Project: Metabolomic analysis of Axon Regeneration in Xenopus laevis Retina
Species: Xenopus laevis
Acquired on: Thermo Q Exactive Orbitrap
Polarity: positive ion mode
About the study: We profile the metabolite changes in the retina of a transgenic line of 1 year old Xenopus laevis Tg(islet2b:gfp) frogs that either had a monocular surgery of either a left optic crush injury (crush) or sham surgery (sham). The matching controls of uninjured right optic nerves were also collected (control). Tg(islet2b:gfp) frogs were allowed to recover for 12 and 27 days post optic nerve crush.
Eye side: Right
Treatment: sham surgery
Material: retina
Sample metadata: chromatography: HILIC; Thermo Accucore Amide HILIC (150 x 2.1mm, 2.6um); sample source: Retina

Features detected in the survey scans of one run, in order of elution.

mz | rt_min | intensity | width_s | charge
101.0712 | 6.21 | 1.2e5 | 5 | -
179.1482 | 6.21 | 1.0e5 | 7 | -
71.0246 | 6.21 | 7.0e4 | 6 | -
222.1695 | 6.29 | 8.7e5 | 4 | -
106.0865 | 6.29 | 8.4e5 | 4 | -
240.1801 | 6.29 | 7.9e5 | 6 | -
132.0031 | 6.29 | 7.8e5 | 4 | -
88.0761 | 6.29 | 7.8e5 | 4 | -
522.3544 | 6.29 | 7.7e5 | 4 | 1
250.2008 | 6.29 | 7.4e5 | 4 | -
69.0454 | 6.29 | 7.1e5 | 4 | -
226.9510 | 6.29 | 6.5e5 | 4 | -
158.1537 | 6.29 | 6.3e5 | 5 | -
261.1303 | 6.29 | 6.3e5 | 4 | -
318.2915 | 6.29 | 6.2e5 | 4 | 1
139.1228 | 6.29 | 6.0e5 | 6 | -
196.0036 | 6.29 | 6.0e5 | 4 | -
158.9638 | 6.29 | 6.0e5 | 5 | -
172.9795 | 6.29 | 5.9e5 | 4 | -
133.0800 | 6.29 | 5.8e5 | 5 | -
278.0665 | 6.29 | 5.8e5 | 4 | -
90.9770 | 6.29 | 5.7e5 | 4 | -
88.1125 | 6.29 | 5.7e5 | 4 | -
81.9883 | 6.29 | 5.7e5 | 4 | -
212.1488 | 6.29 | 5.6e5 | 4 | -
114.0663 | 6.29 | 5.5e5 | 4 | -
121.9744 | 6.29 | 5.2e5 | 4 | -
265.1112 | 6.29 | 4.7e5 | 6 | -
496.3387 | 6.29 | 4.5e5 | 4 | -
296.2425 | 6.29 | 4.4e5 | 6 | -
121.0163 | 6.29 | 4.4e5 | 5 | -
170.0324 | 6.29 | 4.4e5 | 4 | -
308.2424 | 6.29 | 4.4e5 | 4 | -
85.0765 | 6.29 | 4.2e5 | 8 | -
97.0400 | 6.29 | 4.2e5 | 4 | -
300.3255 | 6.29 | 4.1e5 | 4 | -
106.0395 | 6.29 | 4.0e5 | 7 | -
352.1817 | 6.29 | 4.0e5 | 7 | -
251.1847 | 6.29 | 4.0e5 | 4 | -
240.9666 | 6.29 | 4.0e5 | 4 | -
301.2843 | 6.29 | 3.8e5 | 7 | -
103.9557 | 6.29 | 3.7e5 | 7 | -
173.0781 | 6.29 | 3.7e5 | 5 | -
268.2113 | 6.29 | 3.5e5 | 4 | -
168.1129 | 6.29 | 3.4e5 | 6 | -
212.1024 | 6.29 | 3.1e5 | 7 | -
195.1224 | 6.29 | 3.1e5 | 5 | -
526.2917 | 6.29 | 3.1e5 | 4 | 1
143.0483 | 6.29 | 3.0e5 | 7 | -
331.2083 | 6.29 | 2.9e5 | 4 | -
146.0186 | 6.29 | 2.9e5 | 6 | -
166.0860 | 6.29 | 2.8e5 | 7 | -
278.2319 | 6.29 | 2.8e5 | 6 | -
203.1750 | 6.29 | 2.8e5 | 8 | -
120.1019 | 6.29 | 2.8e5 | 5 | -
425.2863 | 6.29 | 2.7e5 | 4 | -
305.1564 | 6.29 | 2.7e5 | 4 | -
233.0781 | 6.29 | 2.6e5 | 8 | -
360.3615 | 6.29 | 2.6e5 | 5 | -
141.1020 | 6.29 | 2.5e5 | 10 | -
324.1505 | 6.29 | 2.5e5 | 9 | -
135.0027 | 6.29 | 2.4e5 | 7 | -
336.2734 | 6.29 | 2.3e5 | 8 | -
72.0814 | 6.29 | 2.3e5 | 9 | -
194.1172 | 6.29 | 2.3e5 | 5 | -
544.3368 | 6.29 | 2.2e5 | 4 | -
129.1022 | 6.29 | 2.2e5 | 7 | -
134.0810 | 6.29 | 2.2e5 | 5 | -
590.3206 | 6.29 | 2.1e5 | 4 | 1
216.1283 | 6.29 | 2.1e5 | 12 | -
276.1414 | 6.29 | 2.0e5 | 14 | -
157.0969 | 6.29 | 2.0e5 | 6 | -
233.1741 | 6.29 | 2.0e5 | 7 | -
123.9714 | 6.29 | 2.0e5 | 7 | -
141.1384 | 6.29 | 2.0e5 | 4 | -
84.0579 | 6.29 | 1.9e5 | 12 | -
337.1456 | 6.29 | 1.9e5 | 7 | -
133.0738 | 6.29 | 1.9e5 | 8 | -
136.1119 | 6.29 | 1.8e5 | 5 | -
150.0581 | 6.29 | 1.7e5 | 6 | -
228.2682 | 6.29 | 1.7e5 | 7 | -
349.1825 | 6.29 | 1.7e5 | 6 | -
82.0530 | 6.29 | 1.7e5 | 4 | -
117.1023 | 6.29 | 1.6e5 | 7 | -
115.1231 | 6.29 | 1.5e5 | 4 | -
101.0712 | 6.29 | 1.5e5 | 6 | -
126.0219 | 6.29 | 1.4e5 | 7 | -
84.0813 | 6.29 | 1.4e5 | 7 | -
272.1850 | 6.29 | 1.4e5 | 6 | -
87.7086 | 6.29 | 1.4e5 | 4 | -
205.0790 | 6.29 | 1.3e5 | 8 | -
241.0490 | 6.29 | 1.3e5 | 5 | -
124.0869 | 6.29 | 1.2e5 | 4 | -
211.0119 | 6.29 | 1.2e5 | 8 | -
518.3207 | 6.29 | 1.1e5 | 4 | -
299.1823 | 6.29 | 1.1e5 | 5 | -
124.1121 | 6.29 | 1.1e5 | 3 | -
327.2499 | 6.29 | 1.0e5 | 5 | -
597.3382 | 6.29 | 1.0e5 | 8 | -
179.1482 | 6.29 | 9.7e4 | 5 | -
91.8626 | 6.29 | 8.8e4 | 6 | -
168.1228 | 6.29 | 8.8e4 | 7 | -
176.0291 | 6.29 | 8.6e4 | 4 | -
224.1752 | 6.29 | 8.2e4 | 8 | -
570.2814 | 6.29 | 8.2e4 | 6 | -
301.0746 | 6.29 | 8.0e4 | 4 | -
87.7075 | 6.29 | 8.0e4 | 5 | -
70.0657 | 6.29 | 7.9e4 | 7 | -
195.0849 | 6.29 | 7.7e4 | 4 | -
173.1280 | 6.29 | 7.6e4 | 8 | -
136.0483 | 6.29 | 7.2e4 | 4 | -
393.2083 | 6.29 | 7.2e4 | 4 | -
195.1601 | 6.29 | 6.9e4 | 13 | -
81.0452 | 6.38 | 8.3e5 | 3 | -
568.3383 | 6.38 | 7.7e5 | 4 | 1
298.3096 | 6.38 | 7.7e5 | 4 | -
138.1218 | 6.38 | 7.5e5 | 4 | -
304.2990 | 6.38 | 7.0e5 | 4 | 1
125.1072 | 6.38 | 7.0e5 | 4 | -
182.1899 | 6.38 | 7.0e5 | 4 | -
210.1330 | 6.38 | 6.9e5 | 3 | -
154.0583 | 6.38 | 6.7e5 | 4 | -
313.1976 | 6.38 | 6.3e5 | 4 | -
130.1589 | 6.38 | 6.2e5 | 4 | -
202.1796 | 6.38 | 5.8e5 | 4 | -
332.3302 | 6.38 | 5.7e5 | 4 | -
121.0162 | 6.38 | 5.7e5 | 3 | -
114.1278 | 6.38 | 5.3e5 | 4 | -
97.0763 | 6.38 | 5.2e5 | 3 | -
240.1799 | 6.38 | 4.9e5 | 4 | -
222.1694 | 6.38 | 4.6e5 | 4 | -
250.2006 | 6.38 | 4.6e5 | 3 | 1
118.0862 | 6.38 | 4.3e5 | 4 | -
278.0664 | 6.38 | 3.8e5 | 4 | 2
318.2914 | 6.38 | 3.8e5 | 3 | -
143.1176 | 6.38 | 3.8e5 | 3 | -
300.3252 | 6.38 | 3.7e5 | 4 | -
279.0927 | 6.38 | 3.7e5 | 4 | 1
139.1227 | 6.38 | 3.5e5 | 4 | -
106.0864 | 6.38 | 3.5e5 | 4 | -
86.0968 | 6.38 | 3.4e5 | 3 | -
296.2424 | 6.38 | 3.4e5 | 4 | -
81.9883 | 6.38 | 3.4e5 | 3 | -
522.3538 | 6.38 | 3.4e5 | 4 | -
122.0811 | 6.38 | 3.3e5 | 4 | -
261.1302 | 6.38 | 3.2e5 | 4 | -
141.1383 | 6.38 | 3.2e5 | 3 | -
308.2423 | 6.38 | 3.0e5 | 4 | -
212.1488 | 6.38 | 3.0e5 | 4 | -
173.0781 | 6.38 | 3.0e5 | 3 | -
329.3154 | 6.38 | 3.0e5 | 5 | -
90.0917 | 6.38 | 3.0e5 | 3 | -
196.1440 | 6.38 | 3.0e5 | 3 | -
166.1070 | 6.38 | 2.9e5 | 4 | -
116.1070 | 6.38 | 2.7e5 | 3 | -
158.1536 | 6.38 | 2.7e5 | 4 | -
331.2081 | 6.38 | 2.7e5 | 4 | -
75.0939 | 6.38 | 2.6e5 | 5 | -
88.1125 | 6.38 | 2.6e5 | 3 | -
69.0453 | 6.38 | 2.4e5 | 5 | -
100.0872 | 6.38 | 2.4e5 | 7 | -
88.0760 | 6.38 | 2.3e5 | 3 | -
278.2319 | 6.38 | 2.3e5 | 4 | 3
97.0399 | 6.38 | 2.2e5 | 4 | -
268.2109 | 6.38 | 2.2e5 | 4 | -
425.2862 | 6.38 | 2.1e5 | 4 | -
117.1022 | 6.38 | 2.1e5 | 3 | -
90.0553 | 6.38 | 1.9e5 | 3 | -
240.9665 | 6.38 | 1.9e5 | 3 | -
138.1023 | 6.38 | 1.9e5 | 5 | -
121.9743 | 6.38 | 1.9e5 | 4 | -
496.3381 | 6.38 | 1.9e5 | 4 | -
251.1846 | 6.38 | 1.8e5 | 5 | -
146.0686 | 6.38 | 1.8e5 | 3 | -
226.9509 | 6.38 | 1.8e5 | 4 | -
162.1121 | 6.38 | 1.8e5 | 4 | -
305.1563 | 6.38 | 1.8e5 | 4 | -
301.2840 | 6.38 | 1.7e5 | 3 | -
129.1021 | 6.38 | 1.7e5 | 4 | -
168.1128 | 6.38 | 1.7e5 | 6 | -
275.2223 | 6.38 | 1.7e5 | 4 | -
198.0885 | 6.38 | 1.7e5 | 4 | -
341.2651 | 6.38 | 1.7e5 | 3 | -
219.1487 | 6.38 | 1.6e5 | 6 | -
494.3230 | 6.38 | 1.6e5 | 4 | -
176.0290 | 6.38 | 1.5e5 | 4 | -
114.0663 | 6.38 | 1.5e5 | 4 | -
157.0968 | 6.38 | 1.5e5 | 4 | -
106.0395 | 6.38 | 1.4e5 | 4 | -
526.2912 | 6.38 | 1.3e5 | 4 | -
195.1223 | 6.38 | 1.3e5 | 4 | -
120.1019 | 6.38 | 1.1e5 | 7 | -
84.0578 | 6.38 | 1.1e5 | 4 | -
789.3726 | 6.38 | 1.1e5 | 5 | -
87.7068 | 6.38 | 1.1e5 | 4 | -
90.9769 | 6.38 | 1.1e5 | 4 | -
87.7093 | 6.38 | 1.0e5 | 3 | -
241.0489 | 6.38 | 1.0e5 | 3 | -
196.0035 | 6.38 | 1.0e5 | 4 | -
172.9793 | 6.38 | 1.0e5 | 3 | -
